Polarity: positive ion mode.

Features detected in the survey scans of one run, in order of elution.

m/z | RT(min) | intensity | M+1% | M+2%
623.628 | 16.94 | 3.6e1 | - | -
304.973 | 16.94 | 3.3e1 | - | -
102.128 | 16.94 | 3.0e1 | - | -
716.696 | 16.94 | 2.9e1 | - | -
541.546 | 16.94 | 2.4e1 | - | -
629.558 | 16.94 | 2.2e1 | - | -
627.558 | 16.94 | 2.1e1 | - | -
587.536 | 16.94 | 2.0e1 | - | -
112.086 | 16.94 | 1.8e1 | - | -
508.925 | 16.94 | 1.2e1 | - | -
513.524 | 16.94 | 1.0e1 | - | -
488.373 | 16.94 | 9.2e0 | - | -
686.652 | 16.95 | 3.9e1 | - | -
621.447 | 16.95 | 3.5e1 | - | -
524.521 | 16.95 | 2.8e1 | - | -
601.534 | 16.95 | 2.6e1 | - | -
670.619 | 16.95 | 2.5e1 | - | -
510.493 | 16.95 | 2.5e1 | - | -
547.503 | 16.95 | 1.8e1 | - | -
567.350 | 16.95 | 1.4e1 | - | -
136.023 | 16.95 | 1.3e1 | - | -
702.669 | 16.95 | 3.4e1 | - | -
391.285 | 16.95 | 2.9e1 | - | -
637.648 | 16.95 | 2.9e1 | - | -
362.930 | 16.95 | 2.7e1 | - | -
469.921 | 16.95 | 2.5e1 | - | -
570.600 | 16.95 | 2.4e1 | - | -
500.513 | 16.95 | 1.7e1 | - | -
626.537 | 16.95 | 1.4e1 | - | -
215.127 | 16.96 | 3.9e1 | - | -
577.535 | 16.96 | 3.8e1 | - | -
659.633 | 16.96 | 2.2e1 | - | -
612.546 | 16.96 | 2.1e1 | - | -
657.631 | 16.96 | 1.7e1 | - | -
428.303 | 16.96 | 1.7e1 | - | -
576.549 | 16.97 | 5.3e1 | - | -
579.565 | 16.97 | 4.1e1 | - | -
507.456 | 16.97 | 2.0e1 | - | -
492.447 | 16.97 | 1.7e1 | - | -
607.581 | 16.98 | 3.9e1 | - | -
522.501 | 16.98 | 3.5e1 | - | -
603.558 | 16.98 | 3.5e1 | - | -
393.295 | 16.98 | 3.0e1 | - | -
584.611 | 16.98 | 2.4e1 | - | -
506.465 | 16.98 | 1.7e1 | - | -
124.087 | 16.98 | 1.4e1 | - | -
397.287 | 16.98 | 1.3e1 | - | -
765.472 | 16.98 | 1.2e1 | - | -
562.533 | 16.99 | 4.9e1 | 58 | -
414.270 | 16.99 | 4.1e1 | - | -
609.610 | 16.99 | 3.7e1 | - | -
526.529 | 16.99 | 3.6e1 | - | -
551.522 | 16.99 | 2.7e1 | - | -
611.624 | 16.99 | 2.4e1 | - | -
546.489 | 16.99 | 2.4e1 | - | -
612.630 | 16.99 | 2.1e1 | - | -
257.134 | 16.99 | 1.6e1 | - | -
259.155 | 16.99 | 1.5e1 | - | -
758.755 | 16.99 | 1.3e1 | - | -
630.587 | 17.00 | 4.3e1 | - | -
607.596 | 17.00 | 3.7e1 | - | -
391.289 | 17.00 | 3.2e1 | - | -
500.521 | 17.00 | 1.6e1 | - | -
365.890 | 17.00 | 1.2e1 | - | -
536.508 | 17.01 | 5.1e1 | - | -
671.632 | 17.01 | 2.0e1 | - | -
538.536 | 17.01 | 5.0e1 | - | -
469.925 | 17.01 | 3.6e1 | - | -
702.688 | 17.01 | 3.5e1 | - | -
581.582 | 17.01 | 3.5e1 | - | -
661.638 | 17.01 | 3.2e1 | - | -
182.190 | 17.01 | 3.1e1 | - | -
693.698 | 17.01 | 2.4e1 | - | -
571.498 | 17.01 | 2.0e1 | - | -
537.915 | 17.01 | 1.5e1 | - | -
673.888 | 17.01 | 1.5e1 | - | -
548.520 | 17.02 | 5.1e1 | - | -
688.675 | 17.02 | 4.5e1 | - | -
496.479 | 17.02 | 2.8e1 | - | -
546.502 | 17.02 | 2.3e1 | - | -
639.647 | 17.02 | 2.2e1 | - | -
527.545 | 17.02 | 1.5e1 | - | -
673.636 | 17.03 | 2.4e1 | - | -
575.536 | 17.03 | 2.2e1 | - | -
466.429 | 17.03 | 1.7e1 | - | -
575.393 | 17.03 | 1.6e1 | - | -
149.026 | 17.03 | 1.4e1 | - | -
593.402 | 17.04 | 4.3e1 | - | -
583.602 | 17.04 | 3.0e1 | - | -
422.343 | 17.04 | 1.4e1 | - | -
340.160 | 17.05 | 5.2e1 | - | -
628.574 | 17.05 | 3.8e1 | - | -
391.281 | 17.05 | 3.0e1 | - | -
512.521 | 17.05 | 2.8e1 | - | -
525.509 | 17.05 | 2.7e1 | - | -
471.331 | 17.05 | 2.1e1 | - | -
779.487 | 17.05 | 1.9e1 | - | -
511.499 | 17.05 | 1.4e1 | - | -
359.245 | 17.05 | 1.4e1 | - | -
764.761 | 17.05 | 1.2e1 | - | -
542.565 | 17.06 | 2.8e1 | - | -
622.446 | 17.06 | 2.1e1 | - | -
1021.631 | 17.06 | 1.5e1 | - | -
495.468 | 17.06 | 1.2e1 | - | -
111.020 | 17.06 | 1.2e1 | - | -
631.592 | 17.06 | 3.7e1 | - | -
414.278 | 17.06 | 2.1e1 | - | -
518.469 | 17.06 | 2.0e1 | - | -
652.658 | 17.07 | 5.3e1 | - | -
702.678 | 17.07 | 4.3e1 | - | -
692.685 | 17.07 | 4.3e1 | - | -
548.507 | 17.07 | 4.2e1 | - | -
427.289 | 17.07 | 3.6e1 | - | -
679.686 | 17.07 | 2.9e1 | - | -
146.983 | 17.07 | 2.8e1 | - | -
429.294 | 17.07 | 2.4e1 | - | -
585.516 | 17.07 | 2.2e1 | - | -
112.087 | 17.07 | 2.1e1 | - | -
673.874 | 17.07 | 1.3e1 | - | -
658.623 | 17.08 | 4.6e1 | - | -
656.610 | 17.08 | 3.7e1 | - | -
534.501 | 17.08 | 3.4e1 | - | -
587.531 | 17.08 | 3.3e1 | - | -
520.486 | 17.08 | 2.9e1 | - | -
102.090 | 17.08 | 2.0e1 | - | -
634.871 | 17.08 | 1.8e1 | - | -
528.542 | 17.08 | 1.8e1 | - | -
554.568 | 17.09 | 4.5e1 | - | -
539.527 | 17.09 | 4.3e1 | - | -
716.695 | 17.09 | 3.9e1 | 65 | -
510.496 | 17.09 | 3.8e1 | - | -
629.578 | 17.09 | 3.4e1 | - | -
584.602 | 17.09 | 3.2e1 | - | -
498.506 | 17.09 | 2.5e1 | - | -
545.468 | 17.09 | 2.1e1 | - | -
742.714 | 17.09 | 1.8e1 | - | -
543.458 | 17.09 | 1.2e1 | - | -
574.525 | 17.10 | 4.2e1 | - | -
706.704 | 17.10 | 4.2e1 | 66 | -
603.563 | 17.10 | 3.5e1 | - | -
102.125 | 17.10 | 3.2e1 | - | -
544.477 | 17.10 | 2.1e1 | - | -
557.473 | 17.10 | 1.7e1 | - | -
704.702 | 17.11 | 3.8e1 | - | -
665.677 | 17.11 | 3.5e1 | - | -
600.536 | 17.11 | 3.4e1 | - | -
215.124 | 17.11 | 3.2e1 | - | -
512.521 | 17.11 | 3.0e1 | - | -
714.697 | 17.11 | 2.6e1 | - | -
217.105 | 17.11 | 2.4e1 | - | -
326.883 | 17.11 | 2.2e1 | - | -
103.958 | 17.11 | 1.8e1 | - | -
420.326 | 17.12 | 5.0e1 | - | -
666.674 | 17.12 | 4.1e1 | - | -
668.611 | 17.12 | 3.8e1 | - | -
728.698 | 17.12 | 2.8e1 | - | -
541.549 | 17.12 | 2.4e1 | - | -
537.905 | 17.12 | 2.2e1 | - | -
514.527 | 17.12 | 2.0e1 | - | -
173.074 | 17.12 | 1.3e1 | - | -
614.567 | 17.12 | 4.5e1 | - | -
469.926 | 17.12 | 4.1e1 | - | -
611.629 | 17.12 | 3.6e1 | - | -
575.407 | 17.12 | 2.7e1 | - | -
581.579 | 17.13 | 4.5e1 | - | -
681.648 | 17.13 | 2.4e1 | - | -
747.759 | 17.13 | 1.4e1 | - | -
633.459 | 17.13 | 1.1e1 | - | -
561.513 | 17.14 | 3.8e1 | - | -
643.588 | 17.14 | 3.2e1 | - | -
613.533 | 17.14 | 3.1e1 | - | -
572.517 | 17.14 | 2.7e1 | - | -
626.542 | 17.14 | 2.7e1 | - | -
626.651 | 17.14 | 2.6e1 | - | -
484.477 | 17.14 | 1.5e1 | - | -
599.623 | 17.14 | 1.5e1 | - | -
577.549 | 17.15 | 5.3e1 | - | -
362.927 | 17.15 | 4.7e1 | - | -
583.593 | 17.15 | 4.3e1 | - | -
553.551 | 17.15 | 4.1e1 | - | -
651.652 | 17.15 | 3.9e1 | - | -
647.637 | 17.15 | 3.9e1 | - | -
702.681 | 17.15 | 3.7e1 | - | -
691.688 | 17.15 | 3.4e1 | - | -
535.499 | 17.15 | 3.1e1 | - | -
544.491 | 17.15 | 1.8e1 | - | -
704.695 | 17.16 | 4.9e1 | - | -
700.668 | 17.16 | 4.6e1 | - | -
670.615 | 17.16 | 3.8e1 | - | -
304.974 | 17.16 | 3.3e1 | - | -
599.518 | 17.16 | 3.0e1 | - | -
427.297 | 17.16 | 2.9e1 | - | -
542.567 | 17.16 | 2.6e1 | - | -
490.444 | 17.16 | 1.3e1 | - | -
593.578 | 17.17 | 5.3e1 | - | -
686.649 | 17.17 | 5.1e1 | - | -
215.129 | 17.17 | 3.8e1 | - | -
684.637 | 17.17 | 3.3e1 | - | -
520.484 | 17.17 | 3.2e1 | - | -
661.646 | 17.17 | 3.0e1 | - | -
569.569 | 17.17 | 2.8e1 | - | -
699.652 | 17.17 | 1.9e1 | - | -
485.339 | 17.17 | 1.8e1 | - | -
595.602 | 17.17 | 5.0e1 | - | -
617.580 | 17.17 | 4.7e1 | - | -
522.500 | 17.17 | 4.4e1 | - | -
601.541 | 17.17 | 4.1e1 | - | -
647.623 | 17.17 | 4.0e1 | - | -
586.530 | 17.17 | 3.7e1 | - | -
523.495 | 17.17 | 2.8e1 | - | -
673.879 | 17.17 | 2.2e1 | - | -
834.727 | 17.17 | 1.5e1 | - | -
508.936 | 17.17 | 1.4e1 | - | -
356.277 | 17.17 | 1.1e1 | - | -
643.597 | 17.18 | 3.2e1 | - | -
619.428 | 17.18 | 3.2e1 | - | -
634.879 | 17.18 | 2.8e1 | - | -
414.274 | 17.18 | 2.3e1 | - | -
259.154 | 17.18 | 1.1e1 | - | -
565.543 | 17.19 | 5.0e1 | - | -
633.602 | 17.19 | 4.8e1 | - | -
577.538 | 17.19 | 4.7e1 | - | -
663.651 | 17.19 | 4.2e1 | - | -
546.492 | 17.19 | 3.3e1 | - | -
605.888 | 17.19 | 2.7e1 | - | -
705.831 | 17.19 | 1.6e1 | - | -
861.615 | 17.19 | 1.1e1 | - | -
574.528 | 17.20 | 5.3e1 | - | -
692.706 | 17.20 | 4.6e1 | - | -
560.516 | 17.20 | 3.9e1 | - | -
611.631 | 17.20 | 3.3e1 | - | -
573.504 | 17.20 | 3.2e1 | - | -
547.490 | 17.20 | 3.1e1 | - | -
528.535 | 17.20 | 2.5e1 | - | -
754.715 | 17.20 | 1.8e1 | - | -
501.860 | 17.20 | 1.3e1 | - | -
359.229 | 17.20 | 1.3e1 | - | -
129.990 | 17.21 | 5.2e1 | - | -
716.690 | 17.21 | 3.2e1 | - | -
587.522 | 17.21 | 3.1e1 | - | -
728.694 | 17.21 | 2.7e1 | - | -
544.469 | 17.21 | 1.7e1 | - | -
738.698 | 17.21 | 1.3e1 | - | -
591.554 | 17.22 | 4.8e1 | - | -
563.524 | 17.22 | 3.9e1 | - | -
512.515 | 17.22 | 3.5e1 | - | -
665.667 | 17.22 | 3.5e1 | - | -
539.532 | 17.22 | 3.4e1 | - | -
368.389 | 17.22 | 2.6e1 | - | -
705.697 | 17.22 | 2.2e1 | - | -
500.519 | 17.22 | 1.8e1 | - | -
548.510 | 17.23 | 5.2e1 | - | -
645.602 | 17.23 | 3.8e1 | - | -
619.443 | 17.23 | 2.6e1 | - | -
702.868 | 17.23 | 2.2e1 | - | -
462.848 | 17.23 | 1.5e1 | - | -
620.424 | 17.23 | 1.4e1 | - | -
605.571 | 17.23 | 5.0e1 | - | -
229.143 | 17.23 | 4.1e1 | - | -
614.561 | 17.23 | 4.1e1 | - | -
551.529 | 17.23 | 3.9e1 | - | -
537.507 | 17.23 | 3.9e1 | - | -
667.691 | 17.23 | 3.8e1 | - | -
598.634 | 17.23 | 2.9e1 | - | -
698.648 | 17.23 | 2.7e1 | - | -
571.488 | 17.23 | 2.4e1 | - | -
558.494 | 17.23 | 2.3e1 | - | -
498.504 | 17.23 | 2.1e1 | - | -
576.413 | 17.23 | 1.6e1 | 94 | -
673.892 | 17.23 | 1.6e1 | - | -
617.575 | 17.24 | 4.7e1 | - | -
628.579 | 17.24 | 3.7e1 | - | -
229.139 | 17.24 | 3.2e1 | - | -
839.638 | 17.24 | 1.4e1 | - | -
493.453 | 17.24 | 1.2e1 | - | -
637.640 | 17.25 | 5.0e1 | - | -
531.386 | 17.25 | 3.9e1 | - | -
401.938 | 17.25 | 3.7e1 | - | -
695.506 | 17.25 | 3.5e1 | - | -
654.606 | 17.25 | 3.3e1 | - | -
532.488 | 17.25 | 2.6e1 | - | -
612.636 | 17.25 | 2.2e1 | - | -
682.603 | 17.25 | 2.1e1 | - | -
514.533 | 17.25 | 2.0e1 | - | -
365.894 | 17.25 | 1.5e1 | - | -
603.561 | 17.26 | 5.1e1 | - | -
553.538 | 17.26 | 4.6e1 | - | -
700.669 | 17.26 | 4.2e1 | - | -
656.602 | 17.26 | 4.2e1 | - | -
708.726 | 17.26 | 2.5e1 | - | -
523.495 | 17.26 | 2.4e1 | - | -
1104.734 | 17.26 | 1.8e1 | - | -
487.357 | 17.27 | 5.3e1 | - | -
635.630 | 17.27 | 4.7e1 | - | -
666.684 | 17.27 | 4.5e1 | - | -
680.486 | 17.27 | 2.7e1 | - | -
537.905 | 17.27 | 2.5e1 | - | -
506.460 | 17.27 | 1.8e1 | - | -
343.986 | 17.27 | 1.3e1 | - | -
332.329 | 17.27 | 1.0e1 | - | -
597.624 | 17.28 | 3.6e1 | - | -
615.549 | 17.28 | 3.4e1 | - | -
691.688 | 17.28 | 3.1e1 | - | -
736.550 | 17.28 | 2.6e1 | - | -
526.422 | 17.28 | 1.5e1 | - | -
513.518 | 17.28 | 1.3e1 | - | -
759.738 | 17.28 | 1.2e1 | - | -
362.931 | 17.28 | 4.5e1 | - | -
551.521 | 17.28 | 3.7e1 | - | -
742.500 | 17.28 | 2.9e1 | - | -
766.552 | 17.28 | 2.8e1 | - | -
747.528 | 17.28 | 2.8e1 | - | -
521.475 | 17.28 | 2.6e1 | - | -
634.886 | 17.28 | 2.6e1 | - | -
641.570 | 17.28 | 2.5e1 | - | -
508.934 | 17.28 | 2.1e1 | - | -
720.733 | 17.29 | 3.0e1 | - | -
556.575 | 17.29 | 3.0e1 | - | -
742.704 | 17.29 | 2.7e1 | - | -
537.921 | 17.29 | 2.5e1 | - | -
103.956 | 17.29 | 1.9e1 | - | -
236.986 | 17.29 | 1.5e1 | - | -
124.086 | 17.29 | 1.4e1 | - | -
579.564 | 17.30 | 5.2e1 | - | -
672.641 | 17.30 | 4.6e1 | - | -
600.546 | 17.30 | 3.9e1 | - | -
570.598 | 17.30 | 3.2e1 | - | -
558.513 | 17.30 | 2.2e1 | - | -
365.891 | 17.30 | 1.9e1 | - | -
702.851 | 17.30 | 1.7e1 | - | -
215.126 | 17.31 | 3.9e1 | - | -
498.896 | 17.31 | 3.7e1 | - | -
526.523 | 17.32 | 4.6e1 | - | -
617.587 | 17.32 | 4.2e1 | - | -
661.647 | 17.32 | 3.7e1 | - | -
304.973 | 17.32 | 3.2e1 | - | -
657.602 | 17.32 | 2.6e1 | - | -
741.855 | 17.32 | 1.7e1 | - | -
738.676 | 17.32 | 1.3e1 | - | -
690.683 | 17.33 | 5.2e1 | - | -
601.543 | 17.33 | 4.1e1 | - | -
599.516 | 17.33 | 2.6e1 | - | -
683.621 | 17.33 | 2.0e1 | - | -
834.719 | 17.33 | 1.8e1 | - | -
102.092 | 17.33 | 1.7e1 | - | -
501.857 | 17.33 | 1.6e1 | - | -
304.300 | 17.33 | 1.4e1 | - | -
635.629 | 17.34 | 5.0e1 | - | -
642.588 | 17.34 | 4.5e1 | - | -
691.675 | 17.34 | 3.4e1 | - | -
665.655 | 17.34 | 3.0e1 | - | -
612.650 | 17.34 | 2.7e1 | - | -
542.558 | 17.34 | 1.9e1 | - | -
503.443 | 17.34 | 1.4e1 | - | -
524.516 | 17.34 | 5.1e1 | - | -
567.563 | 17.34 | 4.8e1 | - | -
575.527 | 17.34 | 4.1e1 | - | -
575.416 | 17.34 | 3.5e1 | - | -
696.636 | 17.34 | 3.2e1 | - | -
559.497 | 17.34 | 2.4e1 | - | -
535.497 | 17.34 | 2.3e1 | - | -
607.602 | 17.35 | 4.7e1 | - | -
633.622 | 17.35 | 4.3e1 | - | -
654.578 | 17.35 | 2.5e1 | - | -
671.634 | 17.35 | 2.2e1 | - | -
557.478 | 17.35 | 2.1e1 | - | -
413.277 | 17.36 | 4.8e1 | - | -
663.653 | 17.36 | 4.5e1 | - | -
549.509 | 17.36 | 3.5e1 | - | -
673.643 | 17.36 | 2.2e1 | - | -
197.975 | 17.36 | 2.2e1 | - | -
558.495 | 17.36 | 2.2e1 | - | -
532.387 | 17.36 | 1.9e1 | - | -
603.553 | 17.37 | 4.4e1 | - | -
355.278 | 17.37 | 4.2e1 | - | -
587.534 | 17.37 | 3.0e1 | - | -
547.499 | 17.37 | 2.9e1 | - | -
534.506 | 17.37 | 2.9e1 | - | -
217.105 | 17.37 | 2.5e1 | - | -
629.570 | 17.37 | 2.5e1 | - | -
719.730 | 17.37 | 2.3e1 | - | -
326.878 | 17.37 | 2.2e1 | - | -
706.698 | 17.38 | 5.2e1 | - | -
619.590 | 17.38 | 4.4e1 | - | -
639.666 | 17.38 | 3.3e1 | - | -
675.646 | 17.38 | 2.9e1 | - | -
555.549 | 17.38 | 2.7e1 | - | -
533.477 | 17.38 | 2.5e1 | - | -
655.595 | 17.38 | 2.3e1 | - | -
186.150 | 17.38 | 2.1e1 | - | -
605.570 | 17.39 | 5.1e1 | - | -
642.598 | 17.39 | 4.3e1 | - | -
546.502 | 17.39 | 3.7e1 | - | -
653.683 | 17.39 | 2.3e1 | - | -
523.504 | 17.39 | 2.1e1 | - | -
469.922 | 17.39 | 4.6e1 | - | -
609.615 | 17.39 | 4.3e1 | - | -
734.767 | 17.39 | 3.8e1 | - | -
699.216 | 17.39 | 3.4e1 | 66 | -
712.670 | 17.39 | 2.3e1 | - | -
